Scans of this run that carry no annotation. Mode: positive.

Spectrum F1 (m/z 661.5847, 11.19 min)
DOMINANT at m/z 661.408; 661.598.
MAJOR at m/z 661.537.
MINOR at m/z 661.319; 661.454; 661.504; 661.514.
TRACE at m/z 661.356; 661.434.

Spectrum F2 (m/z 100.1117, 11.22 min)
DOMINANT at m/z 55.058; 83.088; 100.114.
MINOR at m/z 58.069.

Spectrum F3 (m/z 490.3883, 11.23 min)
DOMINANT at m/z 100.115.
MAJOR at m/z 88.112.
TRACE at m/z 102.131.

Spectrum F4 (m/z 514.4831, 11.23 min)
DOMINANT at m/z 88.114.
MAJOR at m/z 413.275.
MINOR at m/z 102.130; 413.259.

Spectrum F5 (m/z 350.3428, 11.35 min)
DOMINANT at m/z 350.343.
MINOR at m/z 88.115; 102.126; 176.987.
TRACE at m/z 84.083; 86.098; 98.975; 98.987; 100.986; 112.075; 113.058; 127.086; 154.119; 154.124; 164.028; 179.097; 182.156; 189.098; 221.012; 223.084; 224.099; 224.134; 225.173; 254.997; 255.900; 267.131; 267.145; 287.895; 297.916; 308.201; 332.964; 333.211; 333.291.

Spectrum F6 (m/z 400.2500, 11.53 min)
DOMINANT at m/z 88.113; 383.279.
MAJOR at m/z 271.153; 400.244.
MINOR at m/z 121.068; 128.953; 165.090; 233.196; 327.220; 355.190; 382.929.

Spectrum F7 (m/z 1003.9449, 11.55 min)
DOMINANT at m/z 578.509; 603.553; 704.659; 705.664; 730.681; 853.840.
MAJOR at m/z 706.689; 716.668; 729.695; 853.861.
MINOR at m/z 59.065; 320.194; 571.473; 604.532; 703.690.

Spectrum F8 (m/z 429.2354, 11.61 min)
DOMINANT at m/z 429.240.
MAJOR at m/z 165.091.
MINOR at m/z 102.130; 149.097; 201.126; 308.957; 368.899; 368.946; 368.983.
TRACE at m/z 88.115; 89.117; 189.135; 191.109; 219.143; 243.178; 264.853; 264.986; 324.964; 324.997; 327.953; 411.369.

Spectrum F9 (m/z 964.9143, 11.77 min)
DOMINANT at m/z 964.924.
MAJOR at m/z 663.629; 691.660.
MINOR at m/z 579.534; 607.566.
TRACE at m/z 551.501; 635.600; 879.738.

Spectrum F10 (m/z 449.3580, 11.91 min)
DOMINANT at m/z 59.063.
MINOR at m/z 102.131.

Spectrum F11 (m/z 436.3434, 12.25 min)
DOMINANT at m/z 88.114; 149.022; 263.053; 271.976; 391.285.
MAJOR at m/z 102.129.
MINOR at m/z 353.180; 419.314.

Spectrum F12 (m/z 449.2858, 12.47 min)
DOMINANT at m/z 449.287.
MINOR at m/z 59.063; 388.950.
TRACE at m/z 88.110; 263.030; 266.991; 268.993; 303.960; 306.036; 328.897; 344.967; 354.948; 362.219; 367.141; 370.950; 371.962; 388.900.

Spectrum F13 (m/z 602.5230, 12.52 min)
DOMINANT at m/z 602.514.
MAJOR at m/z 88.114; 525.212; 585.440.
MINOR at m/z 212.117; 416.252; 417.246; 439.336.
TRACE at m/z 102.127; 325.011; 414.261; 537.239; 585.408.

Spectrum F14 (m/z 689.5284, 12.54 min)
DOMINANT at m/z 133.084; 504.313; 629.262.
MAJOR at m/z 184.079; 369.343; 398.210; 413.244; 413.266; 546.346; 629.344; 671.540.
MINOR at m/z 89.059; 398.231.

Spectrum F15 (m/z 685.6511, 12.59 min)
DOMINANT at m/z 685.660.
TRACE at m/z 440.393; 468.407.

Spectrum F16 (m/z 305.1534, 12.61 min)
DOMINANT at m/z 305.157.
MINOR at m/z 185.004; 222.973; 244.909.
TRACE at m/z 64.981; 80.946; 82.948; 104.994; 107.968; 135.006; 156.947; 184.969; 222.173; 244.892; 245.000; 245.041; 245.057; 245.126; 263.108.

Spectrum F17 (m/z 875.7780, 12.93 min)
DOMINANT at m/z 576.509; 578.524; 601.523; 602.523.
MAJOR at m/z 575.503; 577.519.
MINOR at m/z 575.532; 788.608; 790.559; 858.749.

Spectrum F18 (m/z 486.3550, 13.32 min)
DOMINANT at m/z 88.113; 426.124; 486.359.
MINOR at m/z 87.044; 100.114; 233.193; 323.230; 396.173.

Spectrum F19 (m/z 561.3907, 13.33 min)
DOMINANT at m/z 561.393.
MINOR at m/z 224.026; 423.090; 457.100; 501.094.
TRACE at m/z 413.261; 501.131; 501.180; 502.097.

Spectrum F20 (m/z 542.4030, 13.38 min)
DOMINANT at m/z 542.403.
MAJOR at m/z 507.339.
MINOR at m/z 88.112; 253.034.
TRACE at m/z 225.000; 225.010; 507.314; 525.342.

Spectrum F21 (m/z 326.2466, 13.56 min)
DOMINANT at m/z 88.113; 265.959.
MAJOR at m/z 107.967; 265.999.
MINOR at m/z 73.029; 242.189.

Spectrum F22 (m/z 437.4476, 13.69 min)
DOMINANT at m/z 88.112; 377.200; 377.246; 437.445.
MAJOR at m/z 256.963; 392.293.
MINOR at m/z 102.129; 149.019; 149.027.
TRACE at m/z 84.082; 350.217; 377.082.

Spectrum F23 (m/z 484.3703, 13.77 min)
DOMINANT at m/z 484.364.
MAJOR at m/z 399.118.
MINOR at m/z 102.129; 259.975; 399.166.
TRACE at m/z 88.113.

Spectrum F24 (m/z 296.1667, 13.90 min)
DOMINANT at m/z 279.152; 296.166.
MAJOR at m/z 149.024.
MINOR at m/z 88.080; 88.113; 102.132; 121.083; 147.063; 166.009; 167.038; 184.020; 195.069; 209.161; 213.092; 222.117; 240.080; 254.151; 254.185; 279.181.
TRACE at m/z 123.082; 128.950; 134.989; 150.032; 175.960; 191.092; 205.088; 212.145; 235.905.

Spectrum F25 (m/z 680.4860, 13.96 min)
DOMINANT at m/z 663.452.
MAJOR at m/z 551.327; 607.387.
MINOR at m/z 495.267; 680.481.

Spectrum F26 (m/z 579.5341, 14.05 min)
DOMINANT at m/z 579.532.
MINOR at m/z 415.273.
TRACE at m/z 88.114; 519.236; 519.259; 519.282.

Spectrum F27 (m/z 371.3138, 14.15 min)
DOMINANT at m/z 371.315.
MAJOR at m/z 59.062; 88.113; 102.128; 267.001; 289.130; 310.965; 311.099.
MINOR at m/z 129.048; 129.063; 224.098.

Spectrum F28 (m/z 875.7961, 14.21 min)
DOMINANT at m/z 875.788.
MAJOR at m/z 576.504; 602.522.
MINOR at m/z 575.503; 577.518; 578.525; 601.519; 788.622.
TRACE at m/z 184.075; 601.541; 602.553; 604.531; 788.600; 815.674; 857.695.

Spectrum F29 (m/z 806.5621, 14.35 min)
DOMINANT at m/z 806.566.
MINOR at m/z 184.073; 721.474; 743.457.
TRACE at m/z 413.269; 414.268; 415.268; 451.211; 623.493; 695.314; 747.494; 747.527.

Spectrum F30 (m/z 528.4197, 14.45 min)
DOMINANT at m/z 102.127; 528.415.
MAJOR at m/z 88.111; 358.141; 366.102; 468.115; 468.194; 484.061.
MINOR at m/z 260.018; 468.211.

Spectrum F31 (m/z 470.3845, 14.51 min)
DOMINANT at m/z 470.385.
MINOR at m/z 88.114; 385.187.

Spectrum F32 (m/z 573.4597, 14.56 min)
DOMINANT at m/z 573.465.
MINOR at m/z 59.063; 415.274; 415.287; 453.177; 513.193; 513.235.

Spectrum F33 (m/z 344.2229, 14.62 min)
DOMINANT at m/z 327.009; 327.079.
MAJOR at m/z 98.985; 174.991; 251.001.
MINOR at m/z 152.065; 215.028; 233.037; 327.201; 344.227.
TRACE at m/z 89.063; 153.070.

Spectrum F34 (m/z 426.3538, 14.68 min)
DOMINANT at m/z 88.114; 426.356.
MAJOR at m/z 100.113.
MINOR at m/z 288.928; 354.878; 366.111.

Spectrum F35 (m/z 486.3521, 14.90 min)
DOMINANT at m/z 486.350.
MAJOR at m/z 88.113.
MINOR at m/z 269.106; 354.089.
TRACE at m/z 271.148.

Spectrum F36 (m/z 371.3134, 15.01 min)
DOMINANT at m/z 267.000; 371.314.
MAJOR at m/z 59.063; 88.114; 102.130; 250.972; 311.122.
MINOR at m/z 223.095; 311.047.

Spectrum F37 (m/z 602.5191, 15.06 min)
DOMINANT at m/z 88.113.
MAJOR at m/z 212.120.
MINOR at m/z 416.258; 525.221; 585.432.

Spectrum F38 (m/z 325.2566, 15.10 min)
DOMINANT at m/z 88.114.
MAJOR at m/z 264.985.
MINOR at m/z 84.082; 107.969; 127.089; 139.017; 204.931; 220.974; 238.163; 242.186; 265.000; 265.014; 265.958.
TRACE at m/z 85.035; 224.138.

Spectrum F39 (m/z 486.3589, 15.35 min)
DOMINANT at m/z 88.113.

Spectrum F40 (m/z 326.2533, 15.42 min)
DOMINANT at m/z 88.113; 265.957.
MAJOR at m/z 87.048; 107.968.
MINOR at m/z 73.031; 175.097; 265.990; 309.224.

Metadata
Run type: pooled QC
Method: QTOF positive mode
Dataset: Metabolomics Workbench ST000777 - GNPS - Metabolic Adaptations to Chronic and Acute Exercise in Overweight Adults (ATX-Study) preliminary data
